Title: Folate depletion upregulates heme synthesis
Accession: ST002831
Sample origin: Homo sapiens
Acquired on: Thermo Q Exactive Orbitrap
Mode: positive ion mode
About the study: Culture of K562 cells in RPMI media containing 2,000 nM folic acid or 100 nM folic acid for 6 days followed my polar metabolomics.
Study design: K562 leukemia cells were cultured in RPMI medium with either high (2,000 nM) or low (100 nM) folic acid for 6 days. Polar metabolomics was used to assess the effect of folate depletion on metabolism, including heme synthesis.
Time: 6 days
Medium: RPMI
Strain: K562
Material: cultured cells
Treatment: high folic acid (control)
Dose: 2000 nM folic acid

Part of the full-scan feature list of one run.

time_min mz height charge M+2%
10.45 175.072 2.8e5 - -
10.45 187.071 2.8e5 - -
10.45 89.107 2.4e5 - -
10.45 235.093 2.3e5 - -
10.45 110.071 2.2e5 - -
10.45 229.022 1.9e5 - -
10.45 266.109 1.6e5 - -
10.45 786.600 1.5e5 - -
10.45 603.093 1.5e5 - -
10.45 163.133 1.2e5 - -
10.45 153.189 1.1e5 - -
10.45 195.123 1.1e5 - -
10.45 262.151 1.0e5 - -
10.45 203.184 1.0e5 - -
10.49 234.077 5.0e5 - -
10.49 72.081 3.9e5 - -
10.49 236.124 3.2e5 - -
10.49 293.084 3.0e5 - -
10.49 232.141 3.0e5 - -
10.49 253.008 2.4e5 - -
10.49 146.165 2.3e5 - -
10.49 346.047 1.7e5 - -
10.49 303.178 1.5e5 - -
10.49 250.051 1.4e5 - -
10.49 318.080 1.2e5 - -
10.49 284.086 1.1e5 - -
10.49 261.156 1.1e5 - -
10.52 124.087 1.9e5 - -
10.52 252.048 1.6e5 - -
10.52 158.154 1.5e5 - -
10.52 280.092 1.2e5 - -
10.52 164.009 1.1e5 - -
10.56 262.103 4.2e5 - -
10.56 142.027 3.7e5 - -
10.56 712.007 3.1e5 - -
10.56 307.077 2.8e5 - -
10.56 186.040 2.6e5 - -
10.56 161.056 2.4e5 - -
10.56 158.045 1.7e5 - -
10.56 130.159 1.1e5 - -
10.60 285.072 5.9e5 - -
10.60 221.077 3.3e5 - -
10.60 268.103 2.9e5 - -
10.60 284.197 2.2e5 - -
10.60 97.029 1.9e5 - -
10.60 212.056 1.6e5 - -
10.60 237.196 1.5e5 - -
10.60 119.086 1.3e5 - -
10.60 305.001 1.3e5 - -
10.63 243.027 1.2e6 - -
10.63 314.108 8.8e5 - -
10.63 184.065 4.7e5 - -
10.63 296.098 3.8e5 - -
10.63 482.997 3.5e5 - -
10.63 201.051 3.1e5 - -
10.63 145.050 2.9e5 - -
10.63 500.024 2.8e5 - -
10.63 288.072 2.7e5 - -
10.63 207.062 2.5e5 - -
10.63 275.088 2.4e5 - -
10.63 504.966 2.3e5 - -
10.63 351.140 2.0e5 - -
10.63 766.854 1.9e5 - -
10.63 209.059 1.8e5 - -
10.63 260.053 1.7e5 - -
10.63 664.673 1.3e5 - -
10.63 109.076 1.2e5 - -
10.63 212.032 1.2e5 - -
10.63 234.185 1.2e5 - -
10.63 214.180 1.1e5 - -
10.67 177.051 9.8e5 - -
10.67 283.019 9.3e5 - -
10.67 309.129 7.2e5 - -
10.67 244.045 4.4e5 - -
10.67 142.948 1.8e5 - -
10.67 116.034 1.4e5 - -
10.67 315.035 1.4e5 - -
10.67 306.083 1.1e5 - -
10.67 225.040 1.0e5 - -
10.70 362.072 1.0e6 1 -
10.70 390.103 8.7e5 1 -
10.70 372.104 7.6e5 - -
10.70 705.940 6.3e5 - -
10.70 706.370 4.9e5 - -
10.70 357.056 4.6e5 - -
10.70 109.029 3.8e5 - -
10.70 248.088 3.8e5 - -
10.70 766.777 2.6e5 - -
10.70 766.623 2.5e5 - -
10.70 176.962 2.1e5 - -
10.70 766.700 1.7e5 - -
10.70 182.045 1.7e5 - -
10.70 711.936 1.5e5 - -
10.70 239.070 1.5e5 - -
10.70 258.663 1.4e5 - -
10.70 448.109 1.2e5 - -
10.74 345.045 2.6e5 - -
10.74 128.034 2.1e5 - -
10.74 257.077 1.8e5 - -
10.74 613.160 1.1e5 - -
10.78 617.824 9.8e5 2 -
10.78 233.113 2.3e5 - -
10.78 367.027 1.9e5 - -
10.78 249.185 1.9e5 - -
10.78 788.613 1.6e5 - -
10.78 618.575 1.4e5 - -
10.78 824.098 1.2e5 - -
10.78 452.134 1.2e5 - -
10.78 254.087 1.1e5 - -
10.81 322.070 1.4e6 1 -
10.81 618.074 1.2e6 - -
10.81 617.949 1.0e6 - -
10.81 618.199 8.2e5 - -
10.81 706.084 7.5e5 - -
10.81 383.116 6.3e5 - -
10.81 184.066 4.8e5 - -
10.81 339.097 4.7e5 - -
10.81 360.140 4.6e5 - -
10.81 437.134 4.4e5 - -
10.81 617.698 4.1e5 - -
10.81 244.079 3.7e5 - -
10.81 618.451 3.6e5 - -
10.81 705.796 3.1e5 - -
10.81 261.037 3.1e5 - -
10.81 187.035 3.0e5 - -
10.81 179.049 2.9e5 - -
10.81 835.914 2.8e5 - -
10.81 706.656 2.1e5 - -
10.81 335.096 2.0e5 - -
10.81 169.025 2.0e5 - -
10.81 643.926 1.8e5 - -
10.81 183.113 1.6e5 - -
10.81 313.030 1.5e5 - -
10.81 100.112 1.4e5 - -
10.81 232.082 1.4e5 - -
10.81 194.066 1.2e5 - -
10.81 389.132 1.1e5 - -
10.85 273.037 9.6e5 - -
10.85 310.087 7.6e5 1 -
10.85 447.068 5.2e5 - -
10.85 336.104 3.7e5 - -
10.85 303.082 3.6e5 - -
10.85 324.059 3.1e5 - -
10.85 394.091 2.4e5 - -
10.85 342.140 2.3e5 - -
10.85 247.048 2.0e5 - -
10.85 184.085 1.9e5 - -
10.85 278.087 1.9e5 - -
10.85 133.061 1.9e5 - -
10.85 708.654 1.7e5 - -
10.85 410.123 1.7e5 - -
10.85 219.006 1.6e5 - -
10.85 255.061 1.5e5 - -
10.85 127.039 1.4e5 - -
10.85 227.067 1.3e5 - -
10.85 214.099 1.2e5 - -
10.85 536.166 1.0e5 - -
10.88 348.070 1.5e6 1 -
10.88 710.035 1.5e6 1 19
10.88 198.098 1.2e6 - -
10.88 228.050 1.0e6 1 -
10.88 260.044 9.0e5 - -
10.88 508.034 6.9e5 - -
10.88 726.014 5.5e5 - -
10.88 97.991 5.4e5 - -
10.88 219.018 4.9e5 - -
10.88 627.950 4.1e5 1 -
10.88 132.066 3.6e5 - -
10.88 319.077 3.0e5 - -
10.88 219.050 2.9e5 - -
10.88 363.510 2.6e5 - -
10.88 399.081 2.5e5 - -
10.88 274.056 2.1e5 - -
10.88 244.067 2.1e5 - -
10.88 210.040 2.0e5 - -
10.88 237.028 1.7e5 - -
10.88 232.600 1.5e5 - -
10.88 231.061 1.5e5 - -
10.88 139.018 1.4e5 - -
10.88 150.055 1.3e5 - -
10.88 225.016 1.2e5 - -
10.88 508.065 1.1e5 - -
10.88 187.127 1.1e5 - -
10.92 545.951 1.7e6 1 -
10.92 571.000 1.6e6 1 15
10.92 428.037 1.4e6 1 -
10.92 330.093 6.0e5 - -
10.92 706.227 5.9e5 - -
10.92 214.091 5.8e5 - -
10.92 269.029 5.2e5 - -
10.92 205.082 5.1e5 - -
10.92 184.066 4.9e5 - -
10.92 619.823 4.4e5 2 -
10.92 560.926 3.6e5 - -
10.92 706.512 3.6e5 - -
10.92 619.948 3.5e5 - -
10.92 547.000 3.5e5 - -
10.92 620.198 3.4e5 - -
10.92 586.977 3.4e5 - -
10.92 567.971 2.5e5 - -
10.92 337.088 2.5e5 - -
10.92 293.992 2.2e5 - -
10.92 708.223 1.6e5 - -
10.92 346.125 1.6e5 - -
10.92 551.954 1.6e5 - -
10.92 333.094 1.5e5 - -
10.92 258.061 1.4e5 - -
10.92 300.035 1.3e5 - -
10.92 292.066 1.3e5 - -
10.92 398.169 1.2e5 - -
10.92 256.045 1.2e5 - -
10.92 127.000 1.1e5 - -
10.96 620.073 4.8e5 - -
10.96 708.367 2.5e5 - -
10.96 423.118 2.5e5 - -
10.96 315.174 2.2e5 - -
10.96 257.112 1.8e5 - -
10.96 230.030 1.7e5 - -
10.96 410.026 1.6e5 - -
10.96 237.016 1.1e5 - -
10.96 172.117 1.1e5 - -
10.96 100.076 1.0e5 - -
10.99 397.165 6.9e5 - -
10.99 693.012 3.6e5 - -
10.99 794.060 2.8e5 - -
10.99 271.056 2.0e5 - -
10.99 226.180 1.8e5 - -
10.99 359.085 1.7e5 - -
10.99 737.995 1.6e5 - -
10.99 269.053 1.6e5 - -
10.99 266.088 1.2e5 - -
10.99 782.506 1.0e5 - -
11.03 276.071 5.1e5 - -
11.03 171.040 4.3e5 - -
11.03 88.039 3.5e5 - -
11.03 567.063 3.2e5 - -
11.03 912.006 2.1e5 - -
11.03 293.098 2.1e5 - -
11.03 207.998 1.7e5 - -
11.03 274.015 1.5e5 - -
11.03 753.971 1.4e5 - -
11.03 260.197 1.2e5 - -
11.03 320.061 1.1e5 - -
11.03 125.035 1.1e5 - -
11.03 174.992 1.0e5 - -
11.06 314.108 1.1e6 1 -
11.06 176.038 7.2e5 - -
11.06 97.029 3.5e5 - -
11.06 201.051 1.7e5 - -
11.06 319.114 1.5e5 - -
11.06 158.027 1.3e5 - -
11.06 298.097 1.0e5 - -
11.10 303.048 9.9e5 1 -
11.10 226.056 5.6e5 - -
11.10 304.066 1.9e5 - -
11.10 214.180 1.1e5 - -
11.14 621.069 9.8e5 - -
11.14 621.820 9.4e5 - -
11.14 393.078 9.2e5 1 -
11.14 231.011 9.1e5 - -
11.14 481.124 9.1e5 1 -
11.14 269.041 6.9e5 - -
11.14 421.109 4.8e5 - -
11.14 621.945 4.5e5 - -
11.14 589.045 4.3e5 - -
11.14 314.098 3.0e5 - -
11.14 184.067 2.9e5 - -
11.14 366.097 2.8e5 - -
11.14 710.794 2.6e5 - -
11.14 376.051 2.2e5 - -
11.14 426.992 1.9e5 - -
11.14 309.046 1.4e5 - -
11.14 340.088 1.4e5 - -
11.14 281.099 1.0e5 - -
11.17 828.090 1.6e6 - -
11.17 709.649 1.4e6 - -
11.17 827.923 1.3e6 3 -
11.17 372.545 1.2e6 2 -
11.17 710.508 1.0e6 - -
11.17 744.083 1.0e6 1 -
11.17 828.424 9.3e5 - -
11.17 305.062 8.2e5 - -
11.17 191.067 8.0e5 - -
11.17 190.108 4.8e5 - -
11.17 993.507 3.6e5 - -
11.17 301.067 3.2e5 - -
11.17 149.056 3.1e5 - -
11.17 289.114 3.0e5 - -
11.17 993.707 2.7e5 - -
11.17 358.041 2.4e5 - -
11.17 133.061 2.3e5 - -
11.17 529.989 2.2e5 - -
11.17 538.084 1.9e5 - -
11.17 713.220 1.8e5 - -
11.17 86.060 1.7e5 - -
11.17 509.120 1.6e5 - -
11.17 527.130 1.4e5 - -
11.17 78.881 1.4e5 - -
11.17 160.024 1.4e5 - -
11.17 261.072 1.2e5 - -
11.17 329.060 1.1e5 - -
11.17 831.923 1.1e5 - -
11.17 246.985 1.0e5 - -
11.21 177.051 1.5e6 - -
11.21 993.307 2.3e5 - -
11.21 343.040 2.0e5 - -
11.21 184.082 1.9e5 - -
11.21 172.061 1.9e5 - -
11.21 364.066 1.8e5 - -
11.21 116.034 1.7e5 - -
11.21 994.109 1.6e5 - -
11.21 78.897 1.4e5 - -
11.21 130.159 1.0e5 - -
11.21 100.039 1.0e5 - -
11.24 827.757 5.9e5 1 -
11.24 712.793 3.7e5 - -
11.24 713.077 2.4e5 - -
11.24 257.077 2.2e5 - -
11.24 333.058 1.7e5 - -
11.24 452.152 1.5e5 - -
11.24 622.071 1.3e5 - -
11.24 470.162 1.3e5 - -
11.24 420.332 1.3e5 - -
11.24 328.012 1.1e5 - -
11.24 788.617 1.0e5 - -
11.28 631.171 1.1e6 1 -
11.28 712.507 8.2e5 - -
11.28 261.037 8.2e5 - -
11.28 287.087 6.6e5 - -
11.28 134.045 5.3e5 - -
11.28 408.162 5.0e5 1 -
11.28 710.651 4.6e5 - -
11.28 711.934 4.4e5 1 -
11.28 199.033 4.1e5 - -
11.28 158.045 3.9e5 - -
11.28 269.077 2.4e5 - -
11.28 623.945 1.8e5 - -
11.28 316.077 1.7e5 - -
11.28 241.082 1.5e5 - -
11.28 159.040 1.2e5 - -
11.28 831.754 1.0e5 - -
11.32 712.220 1.3e6 - -
11.32 127.039 1.3e6 1 -
11.32 283.019 1.2e6 - -
11.32 225.016 1.2e6 1 -
11.32 243.026 1.1e6 1 -
11.32 712.363 1.0e6 - -
11.32 343.054 9.4e5 1 -
11.32 623.319 9.3e5 - -
11.32 623.569 8.6e5 - -
11.32 623.193 8.0e5 2 -
11.32 712.650 6.6e5 - -
11.32 207.006 6.4e5 - -
11.32 98.984 5.0e5 - -
11.32 457.109 4.8e5 - -
11.32 243.073 4.3e5 - -
11.32 623.068 4.0e5 - -
11.32 449.077 3.8e5 - -
11.32 278.064 3.2e5 - -
11.32 362.119 3.2e5 - -
11.32 299.051 2.4e5 - -
11.32 415.098 2.2e5 - -
11.32 679.205 2.1e5 - -
11.32 197.092 2.0e5 - -
11.32 184.082 1.9e5 - -
11.32 623.820 1.8e5 - -
11.32 521.068 1.7e5 - -
11.32 298.053 1.6e5 - -
11.32 110.035 1.5e5 - -
11.32 245.077 1.4e5 - -
11.32 710.938 1.3e5 - -
11.32 206.055 1.3e5 - -
11.35 187.000 1.5e6 - -
11.35 712.077 1.0e6 - -
11.35 623.444 8.7e5 - -
11.35 140.995 8.6e5 - -
11.35 330.093 4.9e5 - -
11.35 830.590 4.3e5 1 -
11.35 208.982 3.3e5 - -
11.35 380.083 2.8e5 - -
11.35 993.908 1.9e5 - -
11.35 831.257 1.8e5 - -
11.35 260.053 1.1e5 - -
11.35 828.925 1.1e5 - -
11.35 996.705 1.0e5 - -
11.39 404.026 4.6e5 - -
11.39 830.756 4.1e5 3 -
11.39 442.147 1.3e5 - -
11.39 244.093 1.0e5 - -
11.42 157.025 5.8e5 - -
11.42 746.099 4.7e5 1 -
11.42 830.923 4.2e5 - -
11.42 406.062 2.7e5 - -
11.42 121.003 1.5e5 - -
11.42 292.066 1.5e5 - -
11.42 139.014 1.4e5 - -
11.42 313.065 1.2e5 - -
11.42 230.964 1.2e5 - -
11.42 373.553 1.1e5 - -
11.42 374.156 1.1e5 - -
